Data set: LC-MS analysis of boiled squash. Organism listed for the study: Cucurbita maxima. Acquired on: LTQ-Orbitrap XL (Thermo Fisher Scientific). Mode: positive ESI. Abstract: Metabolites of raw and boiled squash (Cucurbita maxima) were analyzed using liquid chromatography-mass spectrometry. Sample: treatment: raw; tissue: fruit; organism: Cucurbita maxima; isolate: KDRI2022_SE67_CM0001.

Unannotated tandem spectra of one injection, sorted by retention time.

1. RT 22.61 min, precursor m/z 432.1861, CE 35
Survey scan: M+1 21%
        mass    INTENSITY
    162.9791            5
    288.9926            5
    306.3295            8
    307.0072           29
    378.9395            5
    396.3730           18
    396.9912          100

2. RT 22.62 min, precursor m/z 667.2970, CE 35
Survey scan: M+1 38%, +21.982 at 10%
        mass    INTENSITY
    452.2534            5
    453.2703            9
    510.0690            6
    511.1083           16
    618.1740            7
    635.4025           29
    636.2966          100

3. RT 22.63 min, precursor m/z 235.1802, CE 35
        mass    INTENSITY
     86.0392          100
     87.1082            5

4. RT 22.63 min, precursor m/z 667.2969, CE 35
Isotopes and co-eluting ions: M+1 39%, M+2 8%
        mass    INTENSITY
    452.1771            9
    510.1025           19
    617.1879            5
    635.2349          100
    636.2648           17

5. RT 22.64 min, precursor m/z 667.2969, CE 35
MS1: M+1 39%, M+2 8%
        mass    INTENSITY
    452.2412            6
    510.1685           19
    511.1895            5
    617.1221            4
    635.1639          100
    636.1644           32

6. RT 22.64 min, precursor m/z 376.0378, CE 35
        mass    INTENSITY
    307.9612          100
    308.9806            8

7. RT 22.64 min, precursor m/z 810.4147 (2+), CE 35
        mass    INTENSITY
    665.9967           16
    679.9210           53
    722.4904           13
    736.4557          100
    787.7814           14
    788.5240            5
    793.0853            9
    801.6335            6
    994.4727            5
   1065.4093           10
   1164.4821           27
   1165.5248            6
   1221.5488           13

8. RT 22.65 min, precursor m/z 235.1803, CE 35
        mass    INTENSITY
     86.0256          100
     87.0183            6

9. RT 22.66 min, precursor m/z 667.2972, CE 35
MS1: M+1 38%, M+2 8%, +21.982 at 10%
        mass    INTENSITY
    452.2181            9
    510.0956           19
    617.1339            5
    635.2418          100
    636.1804           14

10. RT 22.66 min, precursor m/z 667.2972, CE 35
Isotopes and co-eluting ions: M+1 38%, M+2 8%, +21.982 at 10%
        mass    INTENSITY
    452.2230            6
    510.0944           20
    511.1710            4
    617.1483            4
    635.1907          100
    636.2038           32

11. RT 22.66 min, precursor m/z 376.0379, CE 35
        mass    INTENSITY
    307.9671          100
    308.9369            5

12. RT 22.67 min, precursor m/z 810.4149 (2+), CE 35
        mass    INTENSITY
    666.0183           18
    679.9091           52
    722.5170           15
    727.6481            5
    736.4383          100
    787.8007           14
    788.4132            4
    793.1110            9
    801.6912            7
    994.3544            5
   1065.4141           11
   1164.4835           27
   1165.5787            6
   1221.4495           12

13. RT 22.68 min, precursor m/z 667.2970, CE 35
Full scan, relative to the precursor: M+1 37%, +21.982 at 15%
        mass    INTENSITY
    452.2236            9
    510.0865           23
    617.1501            6
    635.1819          100
    636.2746           21

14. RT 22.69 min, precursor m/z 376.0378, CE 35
        mass    INTENSITY
    307.9143          100
    308.9413            6

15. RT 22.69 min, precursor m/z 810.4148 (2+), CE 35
        mass    INTENSITY
    666.0827           16
    680.0382           53
    681.0380            8
    722.3629            7
    723.0963            8
    727.6785            4
    736.5462          100
    737.4874           15
    787.7288            7
    788.4763           10
    793.0787            7
   1065.4338            8
   1066.5255            5
   1164.5012           19
   1165.4991           11
   1221.4688            8
   1222.5159            6

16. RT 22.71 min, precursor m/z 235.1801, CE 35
        mass    INTENSITY
     86.0518          100
     87.0988            5

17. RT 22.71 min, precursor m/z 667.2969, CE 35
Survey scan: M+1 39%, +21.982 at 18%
        mass    INTENSITY
    452.2011            9
    495.9351            4
    510.1207           31
    617.1575            6
    635.1622          100
    636.1940           14
    647.0889            4

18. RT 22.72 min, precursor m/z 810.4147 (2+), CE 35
        mass    INTENSITY
    666.0412           23
    680.0118           81
    680.9592           15
    722.4387           14
    723.0501           13
    727.6987            8
    736.2991          100
    736.9959           89
    788.1066           27
    789.0003            6
    793.4116           12
    994.4080            8
   1065.3751           15
   1066.4325            8
   1164.5168           33
   1165.4794           20
   1221.5061           15
   1222.5337            9

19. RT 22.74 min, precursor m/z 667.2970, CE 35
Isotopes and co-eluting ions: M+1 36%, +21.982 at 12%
        mass    INTENSITY
    452.2302           10
    478.0859            7
    495.9515            5
    510.1370           43
    511.1565            6
    617.1134            5
    631.1541            4
    635.1613          100
    636.1718           17
    648.1073            4

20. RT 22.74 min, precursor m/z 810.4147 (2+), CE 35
        mass    INTENSITY
    665.9935           13
    679.8658           36
    680.5435           24
    722.6085           15
    727.7380            5
    736.5074          100
    737.4676           13
    787.8476           10
    788.6327            8
    793.1675            7
    994.2974            5
   1065.4719           10
   1066.4426            4
   1164.4136           19
   1165.4945           13
   1221.5269            9
   1222.5885            4

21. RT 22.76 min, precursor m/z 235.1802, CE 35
        mass    INTENSITY
     86.0458          100
     87.0569            5

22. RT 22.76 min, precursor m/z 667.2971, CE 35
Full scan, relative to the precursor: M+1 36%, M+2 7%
        mass    INTENSITY
    452.1977            9
    478.0435            7
    495.9871            5
    510.0487           47
    511.1857            6
    617.1226            5
    635.1827          100
    636.2133           16

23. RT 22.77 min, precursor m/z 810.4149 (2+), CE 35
        mass    INTENSITY
    665.8224           16
    666.5859           13
    679.7552           51
    680.5582           48
    722.6076           19
    728.1049            7
    736.3918          100
    737.0503           77
    788.0491           22
    788.9832            6
    793.3477           15
    994.3508            8
   1065.5314           13
   1066.4556            7
   1164.4854           30
   1165.4949           19
   1221.5463           14
   1222.4886            7

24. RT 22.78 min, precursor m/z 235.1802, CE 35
        mass    INTENSITY
     86.0361          100
     87.1054            5

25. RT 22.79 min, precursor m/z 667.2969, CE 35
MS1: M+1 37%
        mass    INTENSITY
    452.1979           10
    478.0613            8
    496.0245            5
    510.1188           52
    511.1556            7
    617.0963            5
    631.0991            4
    635.1963          100
    636.1844           19

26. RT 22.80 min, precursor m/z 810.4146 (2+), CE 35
        mass    INTENSITY
    665.9482           16
    679.9438           51
    722.3489           11
    727.6721            5
    736.4277          100
    787.8765           13
    793.5542            5
    801.6279            6
   1065.3889           11
   1164.4821           25
   1165.5500            5
   1221.4587           11
   1222.4683            4

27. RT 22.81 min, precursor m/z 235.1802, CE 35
        mass    INTENSITY
     86.0514          100
     87.0055            6

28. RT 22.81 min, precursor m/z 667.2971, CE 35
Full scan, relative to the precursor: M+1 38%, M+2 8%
        mass    INTENSITY
    452.1543            8
    478.0267            8
    496.0737            5
    510.1239           49
    511.1434            7
    617.0318            6
    635.1617          100
    636.2691           19

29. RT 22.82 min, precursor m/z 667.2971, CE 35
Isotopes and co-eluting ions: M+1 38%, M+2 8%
        mass    INTENSITY
    452.2292            8
    478.0247            6
    495.9646            4
    510.0852           49
    511.1763           13
    617.1517            5
    631.1022            4
    635.1974          100
    636.2122           34

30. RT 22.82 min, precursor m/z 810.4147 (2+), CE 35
        mass    INTENSITY
    665.9706           14
    679.9263           53
    722.4788           11
    736.4557          100
    787.8143           12
    788.5035            5
    793.4970            6
    801.6805            6
    994.3615            5
   1065.4543           11
   1164.4600           24
   1165.5887            7
   1221.5059           10

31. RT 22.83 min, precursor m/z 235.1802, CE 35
        mass    INTENSITY
     86.0260          100
     87.1301            6

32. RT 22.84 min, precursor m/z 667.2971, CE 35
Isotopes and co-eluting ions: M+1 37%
        mass    INTENSITY
    452.1746            8
    478.0789            7
    495.9677            5
    510.1388           48
    511.2127            6
    617.2813            4
    635.1704          100
    636.1954           17

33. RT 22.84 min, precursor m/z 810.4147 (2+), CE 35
        mass    INTENSITY
    665.8505           10
    666.4871           14
    679.7994           43
    680.5905           48
    722.6811           21
    727.7281            7
    736.3235          100
    737.0738           79
    787.9141           14
    788.5495           13
    793.2794           12
    994.4263            7
   1065.4104           13
   1066.4622            8
   1164.4879           30
   1165.4974           18
   1221.5004           14
   1222.4954            8

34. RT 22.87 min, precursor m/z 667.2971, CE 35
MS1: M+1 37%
        mass    INTENSITY
    452.1935            8
    478.0412            8
    496.0928            4
    510.0856           48
    511.1289            6
    617.1425            5
    635.2036          100
    636.2281           16
    647.1060            7
    648.0842            7
    649.0608            4

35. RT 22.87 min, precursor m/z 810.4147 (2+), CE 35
        mass    INTENSITY
    666.0851           23
    679.8111           49
    680.5105           45
    722.3721           12
    723.1079           13
    727.7474            6
    736.3690          100
    737.0402           71
    787.8797           14
    788.6391           13
    793.1274            8
    994.3897            6
   1065.4244           13
   1066.4133            7
   1164.4808           29
   1165.4700           19
   1221.4866           13
   1222.5248            9

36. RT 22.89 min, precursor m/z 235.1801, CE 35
        mass    INTENSITY
     86.0608          100
     87.0662            6

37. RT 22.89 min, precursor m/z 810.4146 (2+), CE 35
        mass    INTENSITY
    666.0748           15
    680.0455           53
    680.9929            7
    722.3507            8
    723.0976            9
    727.6808            5
    736.5682          100
    737.4966           10
    787.8358           11
    788.5441           10
    793.1988            5
    994.3702            4
   1065.4006            9
   1066.4417            5
   1164.5159           20
   1165.5352           10
   1221.4855            8
   1222.4697            5

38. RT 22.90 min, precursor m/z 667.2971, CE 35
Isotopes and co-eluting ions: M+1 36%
        mass    INTENSITY
    452.2241           10
    478.1981            8
    510.0848           45
    617.0912            8
    635.1708          100
    648.1332            4
    649.1223            6

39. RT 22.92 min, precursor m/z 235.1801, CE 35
        mass    INTENSITY
     86.0266          100
     87.0879            5

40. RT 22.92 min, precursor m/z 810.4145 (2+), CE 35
        mass    INTENSITY
    666.0840           14
    679.8489           33
    680.5251           24
    722.3251            8
    723.1353            7
    736.5795          100
    737.5256           13
    787.8058            7
    788.4848           11
    793.1285            7
    994.4216            5
   1065.4043            8
   1164.4058           18
   1165.4701           12
   1221.4448            7
   1222.6168            6

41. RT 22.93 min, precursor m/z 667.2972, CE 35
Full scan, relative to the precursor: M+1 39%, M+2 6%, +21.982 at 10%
        mass    INTENSITY
    452.1994           11
    478.0677            9
    510.1376           42
    617.2984            6
    635.1561          100
    648.0110            6
    649.1108            8

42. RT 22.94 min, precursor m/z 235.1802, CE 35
        mass    INTENSITY
     86.0282          100
     87.0900            6

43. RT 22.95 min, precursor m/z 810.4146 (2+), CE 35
        mass    INTENSITY
    665.8646            8
    666.5760            6
    680.0147           53
    680.9055            9
    722.6312           13
    728.0856            5
    736.5941          100
    737.5351           12
    788.0698           18
    793.4742            6
   1065.3367            8
   1164.4484           18
   1165.4363           11
   1221.4473            8
   1222.5485            6

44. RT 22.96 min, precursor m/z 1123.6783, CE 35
        mass    INTENSITY
    994.5707            8
   1037.5623            4
   1065.5835          100
   1105.5818           23

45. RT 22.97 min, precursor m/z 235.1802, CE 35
        mass    INTENSITY
     86.0346          100
     87.0467            5

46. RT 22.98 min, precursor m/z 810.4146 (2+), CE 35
        mass    INTENSITY
    665.8583            9
    666.5172            8
    679.8333           37
    680.5817           23
    722.4254            8
    723.1450            7
    736.5472          100
    737.5237           12
    788.0738           17
    793.0150            4
    793.9781            6
    994.3792            5
   1065.3823            8
   1066.4158            5
   1164.5316           18
   1165.5361           11
   1221.4268            8
   1222.5576            5

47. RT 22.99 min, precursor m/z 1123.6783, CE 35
        mass    INTENSITY
    994.5020            7
   1037.5908            4
   1065.6047          100
   1105.6309           24

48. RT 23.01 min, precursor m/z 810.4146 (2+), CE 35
        mass    INTENSITY
    666.0375           15
    680.0635           49
    681.0126            7
    722.3598            6
    723.0090            9
    727.6275            5
    736.5468          100
    737.4517           14
    788.2316           18
    793.2063            7
    994.3486            5
   1065.3505            7
   1066.3715            6
   1164.4390           19
   1165.5034           12
   1166.5239            5
   1221.4938           10
   1222.5281            5

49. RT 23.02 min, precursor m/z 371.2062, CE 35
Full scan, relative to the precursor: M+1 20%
        mass    INTENSITY
    151.1808            6
    191.1840            6
    209.1383          100
    239.0449           10

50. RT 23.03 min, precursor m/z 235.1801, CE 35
        mass    INTENSITY
     86.0456          100
     87.1087            5

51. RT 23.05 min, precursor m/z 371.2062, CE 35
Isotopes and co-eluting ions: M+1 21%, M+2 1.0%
        mass    INTENSITY
    151.1593            5
    191.1669            5
    209.0905          100
    239.0579            7

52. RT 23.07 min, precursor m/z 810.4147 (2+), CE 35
        mass    INTENSITY
    665.8255           13
    666.5954           11
    680.0153           83
    680.9130           10
    722.3297           12
    723.1461           13
    727.7412            7
    736.3763          100
    737.0342           73
    787.7556           12
    788.5321           15
    793.1415           10
    994.4148            7
   1065.4469           11
   1164.4752           30
   1165.4849           19
   1221.4281           13
   1222.4952            7

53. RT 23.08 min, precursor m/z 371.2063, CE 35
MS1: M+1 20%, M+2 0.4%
        mass    INTENSITY
    151.0704            5
    191.1689            6
    209.1151          100
    239.0217            6

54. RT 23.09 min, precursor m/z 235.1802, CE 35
        mass    INTENSITY
     86.0142          100
     87.1266            5

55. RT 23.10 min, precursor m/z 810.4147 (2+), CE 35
        mass    INTENSITY
    666.0704           15
    680.0266           54
    680.9427            7
    722.3603            9
    723.0636            9
    727.7180            5
    736.5081          100
    737.4454           16
    787.8701           10
    788.5262            9
    793.0818            5
   1065.4602           10
   1066.4814            4
   1164.4978           22
   1165.4518           11
   1221.4753           10
   1222.5021            7

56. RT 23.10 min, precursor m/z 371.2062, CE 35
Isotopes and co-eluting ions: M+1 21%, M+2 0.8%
        mass    INTENSITY
    151.0854            4
    165.1745            4
    191.2429            6
    209.1277          100
    239.0333           11

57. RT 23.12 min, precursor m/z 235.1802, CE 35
        mass    INTENSITY
     86.0300          100
     87.0982            5

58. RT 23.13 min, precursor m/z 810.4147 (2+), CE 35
        mass    INTENSITY
    666.0654           14
    679.8657           37
    680.5590           23
    722.5963           11
    727.7410            4
    736.5019          100
    737.4586           15
    788.0028           13
    793.1695            8
   1065.4131            8
   1066.4152            5
   1164.4729           20
   1165.4966           10
   1221.4187            9
   1222.5077            7

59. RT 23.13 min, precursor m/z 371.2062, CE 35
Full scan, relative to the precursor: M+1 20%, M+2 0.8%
        mass    INTENSITY
    133.1529            4
    151.0473            5
    191.1275            9
    209.0728          100
    237.0907            4
    239.0349           38
    353.1288            9

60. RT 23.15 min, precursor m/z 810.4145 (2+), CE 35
        mass    INTENSITY
    665.8607           10
    666.5539            8
    680.0279           53
    680.9706            6
    722.5941           13
    727.6713            5
    736.5430          100
    737.3815           13
    788.0912           17
    793.6710            6
    994.4579            4
   1065.3435            7
   1066.4572            5
   1164.5054           19
   1165.4685           11
   1221.4875            9
   1222.5487            5
